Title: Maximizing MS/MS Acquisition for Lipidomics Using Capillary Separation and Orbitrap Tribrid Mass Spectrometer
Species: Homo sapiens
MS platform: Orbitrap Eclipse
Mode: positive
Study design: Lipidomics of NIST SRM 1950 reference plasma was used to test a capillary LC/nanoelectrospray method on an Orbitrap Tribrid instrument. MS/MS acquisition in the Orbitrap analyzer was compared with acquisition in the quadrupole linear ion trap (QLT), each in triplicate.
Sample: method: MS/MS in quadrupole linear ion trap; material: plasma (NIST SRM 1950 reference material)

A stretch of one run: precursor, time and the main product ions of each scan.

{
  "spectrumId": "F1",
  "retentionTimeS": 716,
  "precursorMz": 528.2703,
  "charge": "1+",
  "ions": [[135.0580,4],[119.0191,18],[114.0340,100],[89.0500,5],[88.1250,4]]
}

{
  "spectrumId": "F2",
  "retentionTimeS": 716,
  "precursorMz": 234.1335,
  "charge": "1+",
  "ions": [[217.0520,100],[216.1930,6],[215.8511,5],[206.0290,12],[199.0450,12],[188.0800,6],[176.0901,8],[173.0840,98],[155.0440,68],[147.0780,6],[128.9910,11],[109.0811,4],[107.0801,6],[101.0760,14],[88.9800,10],[84.8960,6],[83.0510,14],[70.9740,7],[57.0340,11],[55.0251,17],[44.9310,18]]
}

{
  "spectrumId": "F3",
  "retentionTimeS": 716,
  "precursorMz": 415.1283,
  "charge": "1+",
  "ions": [[135.1301,41],[133.1561,24],[129.0500,4],[118.9610,100]]
}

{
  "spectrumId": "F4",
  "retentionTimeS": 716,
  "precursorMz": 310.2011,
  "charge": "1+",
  "ions": [[310.2030,86],[292.1841,8],[282.3101,13],[275.1111,6],[268.1121,9],[265.0080,32],[250.2030,7],[224.9670,7],[203.1450,10],[181.0941,8],[172.9681,7],[148.9991,12],[134.9560,6],[123.1031,11],[101.0280,100],[97.0180,16],[88.1071,20],[81.0691,11],[69.0140,11],[59.9170,12],[58.9420,55],[56.9620,25]]
}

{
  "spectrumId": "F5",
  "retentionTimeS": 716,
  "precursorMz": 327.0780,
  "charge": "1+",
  "ions": [[251.9631,10],[239.0710,100],[234.0730,9],[230.1300,5],[228.1710,6],[225.0821,36],[221.0590,83],[201.9870,10],[199.0460,5],[196.0270,8],[154.1220,12],[153.1120,7],[143.0740,7],[123.0970,16],[102.1041,6],[100.1190,5],[99.0330,45],[97.0531,6],[84.1070,8],[81.1150,8],[72.9680,10],[56.9620,7]]
}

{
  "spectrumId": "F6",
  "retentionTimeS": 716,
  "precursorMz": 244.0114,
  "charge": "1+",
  "ions": [[229.1770,5],[217.9351,10],[190.0471,9],[189.0671,7],[185.9950,5],[171.9071,6],[161.9540,26],[140.9901,5],[131.9110,7],[123.0291,6],[115.0281,100],[110.9270,19],[109.0450,11],[101.0990,7],[99.0830,9],[97.0830,14],[95.1020,8],[83.0800,14],[72.9830,8],[71.0141,7],[69.0270,54],[55.0411,13]]
}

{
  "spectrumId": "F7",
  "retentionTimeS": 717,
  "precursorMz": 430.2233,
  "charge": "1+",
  "ions": [[430.2200,37],[360.1610,40],[359.6760,9],[359.2510,12],[342.0850,8],[216.0831,100],[168.0130,4],[167.0200,12],[159.0410,9],[148.9731,9],[135.0810,13],[134.0590,59],[133.1001,92],[129.0980,5],[120.0630,10],[119.0800,85],[118.0320,8],[99.0591,11],[91.0460,9],[81.0770,8],[73.0680,12],[69.0860,5]]
}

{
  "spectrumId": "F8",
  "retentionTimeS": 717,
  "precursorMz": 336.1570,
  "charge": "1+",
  "ions": [[321.3970,5],[319.2050,9],[318.1060,6],[247.1580,6],[242.1110,10],[241.1060,5],[194.9801,4],[171.9730,4],[162.0110,7],[156.1511,5],[149.9321,11],[149.0500,8],[146.8921,5],[135.9821,100],[124.0270,32],[122.9420,12],[121.0491,11],[109.0771,10],[95.0971,8],[89.0040,8],[80.9910,7],[56.9380,9]]
}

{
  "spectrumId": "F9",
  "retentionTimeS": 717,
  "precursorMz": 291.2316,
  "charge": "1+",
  "ions": [[273.1430,11],[243.1641,5],[197.0220,44],[164.9340,5],[121.0510,100],[95.0550,5],[88.9730,5],[59.0161,6],[56.9680,18]]
}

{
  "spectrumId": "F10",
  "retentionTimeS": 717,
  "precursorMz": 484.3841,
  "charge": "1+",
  "ions": [[466.2971,18],[413.0350,19],[392.0510,15],[285.1410,12],[283.2780,34],[245.0041,12],[216.0950,22],[202.1760,25],[193.0400,13],[185.0420,16],[145.1481,13],[133.1371,36],[124.0531,14],[123.0510,33],[119.0310,27],[102.0930,40],[101.0610,11],[89.0890,35],[81.0191,12],[70.9760,19],[69.9560,32],[69.0020,100]]
}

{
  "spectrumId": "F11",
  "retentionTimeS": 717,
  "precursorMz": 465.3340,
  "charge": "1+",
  "ions": [[447.0060,31],[432.0080,79],[362.0540,100],[361.1070,28],[360.7340,25],[360.1971,32],[359.7850,14],[342.0240,22],[333.1610,16],[315.1251,15],[202.0680,16],[168.8790,17],[148.8441,23],[134.0260,22],[133.0380,53],[129.0961,15],[123.0950,23],[121.0440,16],[108.9930,17],[91.0740,15],[73.0011,21],[56.9400,14]]
}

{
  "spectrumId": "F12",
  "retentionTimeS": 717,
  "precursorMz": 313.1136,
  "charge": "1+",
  "ions": [[269.1880,20],[227.0950,28],[226.0860,80],[225.0220,27],[203.1660,100],[187.0620,55],[150.8640,22],[150.0320,32],[149.0580,86],[138.9261,75],[133.0480,21],[121.1031,46],[111.1320,19],[105.0140,21],[97.0790,29],[93.0860,23],[92.0440,38],[91.0551,80],[81.9660,24],[70.9960,25],[57.0861,31],[54.9630,65]]
}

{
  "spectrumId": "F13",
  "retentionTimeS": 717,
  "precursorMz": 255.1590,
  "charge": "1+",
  "ions": [[239.1031,50],[229.1900,35],[215.0960,32],[197.1190,37],[189.2060,31],[183.0860,43],[158.9851,30],[142.1320,56],[141.1120,36],[135.9810,62],[122.9540,30],[121.0070,48],[109.0431,74],[108.0420,85],[94.9570,37],[90.9540,29],[83.0500,36],[81.0090,49],[71.0890,56],[68.9320,55],[56.9770,100],[54.8920,31]]
}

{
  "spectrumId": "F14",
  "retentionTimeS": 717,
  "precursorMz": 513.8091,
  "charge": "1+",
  "ions": [[485.2600,32],[468.0410,43],[467.1271,29],[419.9860,25],[414.0301,34],[406.7990,47],[391.6600,36],[384.4290,35],[360.2591,32],[356.9010,31],[285.1821,27],[284.3310,36],[246.2380,25],[216.0860,100],[203.2161,18],[202.1310,78],[193.1720,58],[184.0110,20],[164.7991,19],[158.9390,21],[123.0740,49],[102.0911,80]]
}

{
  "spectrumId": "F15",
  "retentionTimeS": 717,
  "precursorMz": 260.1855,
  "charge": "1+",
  "ions": [[243.1420,8],[242.1030,21],[214.0361,9],[210.0741,6],[186.1390,6],[175.1020,6],[166.9991,7],[159.9600,6],[155.1131,7],[153.0440,7],[150.0440,6],[130.0820,10],[123.1340,11],[112.9661,100],[112.0530,87],[110.9541,8],[109.1330,7],[104.8980,9],[95.0161,19],[69.0850,7],[57.0391,19],[54.9660,46]]
}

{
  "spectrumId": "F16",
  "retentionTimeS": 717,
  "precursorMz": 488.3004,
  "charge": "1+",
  "ions": [[416.2100,6],[415.2420,4],[136.0500,5],[135.0070,18],[120.0881,29],[119.1541,88],[75.0780,19],[74.0530,100]]
}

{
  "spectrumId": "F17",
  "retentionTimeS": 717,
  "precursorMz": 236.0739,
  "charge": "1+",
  "ions": [[221.1190,10],[218.9830,100],[180.0650,36],[179.1660,11],[140.8781,47],[104.9531,7],[95.0970,37],[76.8760,8],[57.9530,12],[57.0171,39],[55.9960,5]]
}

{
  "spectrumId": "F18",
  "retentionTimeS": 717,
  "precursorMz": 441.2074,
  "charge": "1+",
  "ions": [[424.3840,8],[353.0431,9],[335.2151,22],[334.6980,5],[285.0360,7],[216.1720,10],[202.0371,10],[184.0831,4],[133.0480,5],[123.1300,15],[120.0991,64],[119.0881,100],[102.1140,14],[99.0591,25],[88.9660,7],[80.9850,7],[58.9110,8]]
}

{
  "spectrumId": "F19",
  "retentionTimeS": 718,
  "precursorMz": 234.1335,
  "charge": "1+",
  "ions": [[220.0410,14],[217.2580,6],[179.1060,100],[175.1060,7],[161.1110,4],[133.0820,5],[123.0880,10],[121.0710,4],[119.1150,5],[101.0030,4],[95.0701,7],[56.9201,89]]
}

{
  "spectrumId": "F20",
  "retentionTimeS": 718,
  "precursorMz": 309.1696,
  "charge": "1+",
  "ions": [[291.0510,9],[249.0981,8],[213.1210,5],[175.1160,6],[165.0180,6],[163.0720,5],[135.0820,13],[133.0490,5],[123.1311,33],[121.0420,7],[117.0700,7],[110.9760,6],[107.1300,10],[97.0960,4],[95.0620,8],[85.0191,6],[82.9560,8],[81.0511,7],[71.0521,5],[68.9750,6],[58.9180,100],[56.9631,14]]
}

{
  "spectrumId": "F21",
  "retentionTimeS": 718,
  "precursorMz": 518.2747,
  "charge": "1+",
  "ions": [[472.1171,4],[221.0490,5],[120.1410,12],[119.0600,31],[104.0630,23],[103.1400,42],[102.1001,100],[86.0430,10],[84.9980,7],[62.0271,14]]
}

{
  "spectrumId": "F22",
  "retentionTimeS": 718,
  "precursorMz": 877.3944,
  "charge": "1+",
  "ions": [[859.7500,19],[859.3940,45],[818.3160,8],[813.4540,11],[665.2311,7],[644.9631,8],[643.5950,7],[630.1960,15],[584.7550,7],[557.0030,7],[555.0540,7],[553.2701,15],[463.8541,7],[463.3470,43],[463.0440,26],[437.3971,52],[437.0251,100],[391.9280,9],[352.2750,7],[311.1400,6],[165.9960,7],[155.9620,8]]
}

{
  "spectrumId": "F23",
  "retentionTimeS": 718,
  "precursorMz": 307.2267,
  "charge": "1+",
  "ions": [[289.1310,32],[271.1640,10],[265.1981,9],[261.2360,11],[247.1030,13],[233.1161,9],[229.1160,11],[213.0820,28],[172.9291,11],[164.9590,13],[123.1451,12],[121.0260,100],[118.9730,11],[111.0321,9],[109.0340,14],[107.1250,10],[99.0271,10],[95.1090,14],[85.0430,10],[80.9600,10],[58.9631,55],[57.0280,31]]
}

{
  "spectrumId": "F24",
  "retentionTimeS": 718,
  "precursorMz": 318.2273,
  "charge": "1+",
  "ions": [[283.3271,10],[262.0730,10],[241.0590,11],[175.9741,10],[145.0331,16],[143.0210,17],[137.0600,13],[129.0311,27],[124.1370,12],[112.9921,100],[110.9810,27],[101.9960,26],[100.9451,13],[98.9701,22],[87.9680,12],[84.0410,12],[83.0450,10],[80.9421,24],[68.9310,13],[57.9431,16],[56.9580,10],[54.9230,18]]
}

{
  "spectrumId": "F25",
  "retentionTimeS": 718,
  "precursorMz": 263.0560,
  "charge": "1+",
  "ions": [[246.1880,21],[222.0421,100],[204.1960,32],[176.2251,18],[166.0680,19],[163.9830,15],[162.0021,15],[157.1280,17],[134.0580,17],[132.9760,27],[106.9621,29],[105.9870,15],[101.9830,17],[95.0571,18],[86.0150,15],[83.0660,28],[81.0220,36],[78.9051,15],[70.9921,18],[69.0201,20],[56.9600,56],[54.9530,35]]
}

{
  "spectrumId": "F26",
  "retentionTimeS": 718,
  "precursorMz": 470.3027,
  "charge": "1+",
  "ions": [[452.4781,47],[451.3860,42],[427.2021,23],[397.6871,34],[392.1611,41],[383.4611,41],[341.2811,23],[321.1281,56],[319.2420,56],[318.9351,56],[312.7770,89],[285.1790,24],[284.7141,28],[202.0640,37],[181.9931,25],[168.0400,41],[161.0321,24],[133.0611,89],[128.0690,22],[123.1130,100],[119.0820,28],[102.1131,54]]
}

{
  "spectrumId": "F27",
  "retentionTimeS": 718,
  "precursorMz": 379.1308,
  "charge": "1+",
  "ions": [[361.0140,93],[324.1560,64],[319.1530,93],[295.0930,71],[283.0980,61],[265.1550,79],[260.1870,62],[250.0780,85],[249.1541,59],[232.1640,84],[195.1221,67],[163.1360,61],[131.0730,68],[123.1081,100],[109.0930,94],[94.9020,91],[88.9910,61],[84.0790,84],[81.0070,62],[71.0700,100],[68.9330,92],[57.0361,96]]
}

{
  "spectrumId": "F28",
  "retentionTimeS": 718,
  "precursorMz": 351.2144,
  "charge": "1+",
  "ions": [[351.2111,100],[301.9960,5],[291.1030,7],[284.8681,7],[234.1750,7],[230.9970,7],[219.0750,6],[202.1040,24],[197.0680,6],[193.1351,14],[189.1330,6],[188.0290,8],[184.1680,9],[171.0450,9],[142.9331,6],[133.0470,8],[123.0840,18],[119.1000,11],[105.0851,5],[102.1050,24],[100.9420,16],[81.0550,11]]
}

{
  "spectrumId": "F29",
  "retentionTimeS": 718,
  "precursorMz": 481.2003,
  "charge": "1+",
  "ions": [[464.8340,9],[464.1870,100],[422.0781,14],[383.0480,7],[364.3091,8],[348.0861,15],[341.3151,15],[312.7870,7],[307.7450,7],[298.2640,8],[281.2820,7],[237.1471,9],[226.8750,7],[215.1610,18],[184.1010,13],[178.9461,9],[142.0451,9],[133.1360,11],[123.0320,19],[111.0710,8],[101.1271,7],[95.0900,8]]
}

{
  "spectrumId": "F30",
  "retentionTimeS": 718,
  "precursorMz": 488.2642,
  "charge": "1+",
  "ions": [[415.1690,6],[135.0450,17],[119.0881,79],[74.0390,100]]
}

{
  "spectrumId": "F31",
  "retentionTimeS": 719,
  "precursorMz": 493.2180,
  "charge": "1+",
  "ions": [[476.1100,5],[475.1610,6],[430.2080,9],[279.2680,7],[249.1640,5],[180.0750,7],[149.9761,5],[147.0490,24],[135.0710,25],[134.0721,9],[133.0981,16],[129.1590,17],[120.1000,5],[119.0431,100],[118.0570,11],[111.1140,7],[91.0901,5],[81.0551,5],[69.0181,15]]
}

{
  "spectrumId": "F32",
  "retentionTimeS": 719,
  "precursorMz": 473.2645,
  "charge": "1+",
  "ions": [[455.1610,5],[132.9730,7],[119.0110,20],[102.0500,4],[58.9520,100]]
}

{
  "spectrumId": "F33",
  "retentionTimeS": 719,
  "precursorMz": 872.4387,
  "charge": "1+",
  "ions": [[441.1821,23],[415.1571,8],[135.1520,11],[133.0530,8],[119.0971,100]]
}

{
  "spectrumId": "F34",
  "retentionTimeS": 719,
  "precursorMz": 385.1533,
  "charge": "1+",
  "ions": [[369.3580,16],[331.0041,15],[301.1080,31],[299.0030,20],[298.1920,11],[297.0310,17],[241.0560,50],[240.1811,12],[239.1270,22],[229.1920,14],[228.8340,11],[227.0060,100],[226.0461,21],[225.0090,63],[223.0950,46],[221.1480,17],[167.0121,23],[150.9870,14],[149.0100,22],[102.1340,21],[91.1220,28],[73.0130,26]]
}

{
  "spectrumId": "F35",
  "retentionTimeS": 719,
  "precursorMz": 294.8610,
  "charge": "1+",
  "ions": [[227.0231,14],[225.0150,100],[221.1400,4],[151.1020,5],[133.1561,94],[97.0550,9],[91.0421,31],[85.0501,4],[73.0240,13],[56.9690,5]]
}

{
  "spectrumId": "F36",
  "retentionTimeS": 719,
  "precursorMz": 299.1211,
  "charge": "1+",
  "ions": [[284.9521,7],[283.0140,17],[281.0681,100],[239.0370,8],[211.1330,10],[164.9701,20],[151.0540,10],[135.1290,38],[134.1541,34],[132.9991,53],[128.9850,8],[122.9601,10],[119.0880,7],[111.0571,8],[107.0450,10],[94.9740,9],[85.0170,11],[83.1200,14],[80.9590,20],[68.9710,15],[57.0050,18],[54.9980,10]]
}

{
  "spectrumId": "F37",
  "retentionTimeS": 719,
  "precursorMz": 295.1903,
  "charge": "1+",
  "ions": [[278.1200,9],[228.0530,15],[226.8611,9],[226.0101,100],[225.0681,50],[152.1170,4],[134.1320,55],[133.0701,39],[109.9901,5],[107.1260,4],[96.9790,9],[92.0620,8],[91.0011,26],[87.0270,7],[80.9860,4],[74.0121,12],[72.9861,21],[59.0020,7],[57.0480,12]]
}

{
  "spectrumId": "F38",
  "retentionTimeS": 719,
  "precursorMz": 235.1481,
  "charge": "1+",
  "ions": [[220.1870,15],[179.1510,82],[147.1230,4],[133.0701,5],[123.0360,9],[109.1230,5],[95.1041,5],[56.9370,100]]
}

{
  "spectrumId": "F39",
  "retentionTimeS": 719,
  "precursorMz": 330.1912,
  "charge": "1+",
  "ions": [[312.3470,9],[295.2000,14],[277.1620,11],[266.9761,11],[257.0070,7],[249.1020,19],[241.1380,23],[239.0930,9],[223.0460,11],[165.1740,13],[148.9980,46],[137.1820,7],[123.1460,43],[114.9560,16],[110.9820,10],[98.9350,37],[95.0630,11],[91.0580,100],[84.9980,15],[84.1050,10],[81.0760,12],[57.0000,13]]
}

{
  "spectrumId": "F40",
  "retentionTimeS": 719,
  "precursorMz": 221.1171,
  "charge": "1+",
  "ions": [[208.0701,7],[207.2121,6],[204.0910,17],[194.0480,7],[180.0160,14],[178.8670,5],[176.0661,7],[166.0430,15],[162.0590,9],[144.0570,6],[138.0160,8],[133.0901,7],[120.0150,5],[95.9491,6],[94.9990,16],[92.1141,58],[91.0831,100],[87.0380,13],[75.0211,5],[74.0680,47],[72.9660,83],[56.9531,11]]
}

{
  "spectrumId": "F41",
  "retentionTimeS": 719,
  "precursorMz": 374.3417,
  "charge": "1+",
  "ions": [[358.1940,20],[356.1950,37],[287.9060,41],[285.9800,13],[285.0031,17],[279.1381,23],[260.0040,26],[245.1060,14],[243.0911,16],[216.0650,19],[213.1880,28],[210.2231,100],[202.0580,68],[176.0500,33],[170.9891,24],[145.1031,23],[142.9570,21],[123.1060,62],[102.1330,16],[94.9610,17],[86.1000,37],[72.9970,18]]
}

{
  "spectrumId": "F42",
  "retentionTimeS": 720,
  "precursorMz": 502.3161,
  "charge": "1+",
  "ions": [[120.1000,6],[119.1610,15],[89.0660,23],[88.0461,100]]
}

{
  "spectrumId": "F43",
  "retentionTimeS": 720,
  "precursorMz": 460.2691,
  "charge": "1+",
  "ions": [[416.2050,10],[301.0860,5],[297.1230,4],[282.1270,4],[226.9571,6],[225.0811,5],[166.9710,5],[136.1240,12],[135.1331,17],[120.0841,47],[119.1421,100],[118.8341,5]]
}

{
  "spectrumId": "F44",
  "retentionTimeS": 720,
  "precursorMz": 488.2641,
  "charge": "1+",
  "ions": [[416.2980,7],[281.0820,5],[136.1550,5],[135.0791,20],[120.0370,36],[119.1100,100],[75.0700,25]]
}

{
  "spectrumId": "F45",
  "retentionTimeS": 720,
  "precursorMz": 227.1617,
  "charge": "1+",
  "ions": [[209.0760,6],[83.0630,47],[72.9781,18],[54.9831,100]]
}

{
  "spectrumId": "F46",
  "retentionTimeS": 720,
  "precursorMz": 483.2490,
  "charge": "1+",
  "ions": [[465.1960,7],[335.0710,5],[334.7610,7],[216.0260,7],[184.1200,4],[123.0810,9],[119.0711,28],[102.0641,5],[68.9861,100]]
}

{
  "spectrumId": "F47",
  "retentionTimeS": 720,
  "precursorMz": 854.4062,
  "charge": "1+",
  "ions": [[549.1011,5],[533.5210,5],[464.2371,5],[440.2271,43],[439.1610,100],[438.2500,94],[437.2130,50],[269.1180,5],[237.0390,8],[235.0150,7],[216.0500,9],[133.0100,16],[119.0790,54]]
}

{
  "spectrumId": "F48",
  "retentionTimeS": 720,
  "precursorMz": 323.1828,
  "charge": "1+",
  "ions": [[305.2241,53],[295.1671,37],[259.0970,33],[249.0741,44],[235.0770,34],[221.1410,25],[213.0041,38],[211.0370,24],[161.0260,26],[151.0320,33],[137.0720,51],[135.1061,26],[133.1040,75],[123.0860,100],[120.9990,44],[109.0780,42],[99.0060,75],[95.1310,32],[81.1071,29],[69.0120,30],[58.9250,33],[56.9090,35]]
}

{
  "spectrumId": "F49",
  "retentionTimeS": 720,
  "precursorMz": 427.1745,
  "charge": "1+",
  "ions": [[203.0410,100],[185.1001,27],[139.1160,28],[133.0421,8],[121.1011,11],[97.1131,4],[71.0421,14],[57.0271,9]]
}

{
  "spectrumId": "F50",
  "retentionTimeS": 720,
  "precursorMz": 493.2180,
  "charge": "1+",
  "ions": [[476.5291,8],[476.0050,13],[413.1790,11],[412.7220,25],[357.1770,9],[312.0500,8],[285.3121,9],[271.0571,9],[251.2321,14],[223.2271,11],[202.1571,14],[182.1001,10],[146.9621,16],[135.0240,31],[128.9521,11],[123.0051,12],[120.0980,36],[119.1001,100],[118.0421,11],[81.0280,11],[80.1090,78],[68.9040,17]]
}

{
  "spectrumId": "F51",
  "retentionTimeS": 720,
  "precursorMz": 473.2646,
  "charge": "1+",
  "ions": [[416.2981,6],[136.1440,9],[135.0700,14],[120.1600,26],[119.0981,100],[91.0150,4],[61.0380,9],[59.9450,46],[58.9010,5]]
}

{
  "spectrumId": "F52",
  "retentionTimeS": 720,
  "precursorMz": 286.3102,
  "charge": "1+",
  "ions": [[201.0201,100],[135.0901,17],[112.1470,5]]
}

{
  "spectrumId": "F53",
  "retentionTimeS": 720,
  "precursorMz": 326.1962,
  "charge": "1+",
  "ions": [[308.2361,29],[280.0901,11],[273.0261,11],[266.0980,11],[207.1511,16],[182.8270,14],[182.0700,11],[178.9580,11],[165.0530,23],[142.0651,18],[138.0700,15],[137.0940,17],[133.9420,13],[133.0421,13],[123.0260,21],[120.9691,33],[117.0380,22],[110.9820,19],[96.9420,14],[85.0070,11],[58.9601,100],[56.9700,77]]
}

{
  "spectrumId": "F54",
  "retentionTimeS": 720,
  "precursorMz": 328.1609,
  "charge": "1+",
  "ions": [[293.3260,10],[239.0121,100],[238.1980,11],[233.9681,13],[226.9490,9],[225.0520,22],[221.0630,77],[196.0930,24],[158.9381,7],[154.0891,9],[152.9691,8],[144.9240,10],[142.0731,7],[122.9920,22],[107.0320,7],[98.9321,44],[95.0401,9],[91.0451,8],[81.0920,7],[73.0011,13],[71.0880,7],[56.9991,22]]
}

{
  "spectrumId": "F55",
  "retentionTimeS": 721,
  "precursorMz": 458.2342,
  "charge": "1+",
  "ions": [[440.1341,50],[439.4380,59],[439.0070,22],[425.2940,22],[422.4730,24],[421.2650,21],[411.1690,20],[351.0740,25],[339.1430,27],[306.6981,27],[284.9460,33],[276.8880,21],[246.0040,39],[188.9841,30],[183.2020,19],[182.0741,23],[137.0180,21],[135.0380,30],[133.0760,64],[123.1101,100],[102.0300,62],[89.0140,21]]
}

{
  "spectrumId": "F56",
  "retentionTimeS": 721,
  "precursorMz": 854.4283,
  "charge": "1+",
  "ions": [[838.3500,7],[748.6750,6],[733.9031,6],[718.2350,10],[704.2710,7],[650.8071,6],[583.5710,8],[523.6000,10],[515.2410,7],[441.2941,13],[440.1600,33],[439.1420,33],[438.5250,15],[437.9331,30],[437.2270,49],[285.0090,21],[236.9670,10],[133.1570,28],[123.0810,9],[120.0990,12],[119.1250,100],[81.0171,7]]
}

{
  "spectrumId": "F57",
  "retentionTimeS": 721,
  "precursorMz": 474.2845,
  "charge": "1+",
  "ions": [[474.2910,9],[415.2180,11],[281.1440,5],[135.0611,19],[133.0540,6],[119.0411,100],[59.9671,78],[58.9320,10]]
}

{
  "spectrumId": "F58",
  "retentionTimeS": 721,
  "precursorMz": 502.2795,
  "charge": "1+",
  "ions": [[416.3160,12],[415.1670,5],[298.9781,8],[280.9901,6],[166.9760,4],[148.8780,5],[136.0471,4],[135.1101,12],[121.0360,10],[120.0770,21],[119.0060,63],[89.0741,100],[70.0240,6]]
}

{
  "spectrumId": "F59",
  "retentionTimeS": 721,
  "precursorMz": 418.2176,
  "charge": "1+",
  "ions": [[122.1190,5],[121.0731,26],[120.0620,87],[119.0910,100]]
}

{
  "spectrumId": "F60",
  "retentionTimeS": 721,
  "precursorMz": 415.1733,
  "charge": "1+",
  "ions": [[135.1040,41],[133.1351,23],[118.9150,100],[118.1190,9]]
}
